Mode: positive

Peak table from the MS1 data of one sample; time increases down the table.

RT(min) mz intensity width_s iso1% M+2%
4.25 637.278 3.8e4 2 - -
4.25 644.684 3.7e4 2 - -
4.25 633.369 3.7e4 2 - -
4.25 649.986 3.5e4 2 - -
4.25 649.838 3.3e4 2 - -
4.25 748.298 3.2e4 2 102 -
4.25 762.658 2.4e4 1 - -
4.25 656.692 4.5e4 2 - -
4.25 755.799 4.1e4 2 - -
4.25 577.482 3.9e4 2 - -
4.25 657.534 3.7e4 2 - -
4.25 567.099 3.6e4 1 - -
4.25 656.991 3.6e4 2 - -
4.25 657.691 3.4e4 1 - -
4.25 650.974 3.1e4 1 - -
4.25 655.993 3.0e4 2 - -
4.25 749.459 3.0e4 2 - -
4.25 578.337 2.9e4 3 - -
4.25 663.844 2.8e4 2 - -
4.25 656.554 2.3e4 2 - -
4.26 650.551 4.3e4 2 - -
4.26 770.472 3.4e4 2 - -
4.26 676.398 2.6e4 3 - -
4.26 597.347 2.5e4 3 - -
4.26 589.107 2.2e4 2 - -
4.26 588.490 3.4e4 2 - -
4.26 584.340 2.9e4 2 - -
4.26 600.103 2.6e4 2 - -
4.26 616.212 2.1e4 5 - -
4.26 596.347 2.0e4 4 - -
4.27 588.361 3.2e4 3 - -
4.27 675.571 2.8e4 2 - -
4.27 616.386 2.7e4 2 - -
4.27 587.863 2.5e4 5 - -
4.27 617.380 2.3e4 4 - -
4.27 771.471 2.2e4 3 - -
4.27 608.378 2.1e4 4 63 -
4.27 645.733 2.1e4 7 - -
4.27 629.366 1.8e4 2 - -
4.27 637.576 1.7e4 4 - -
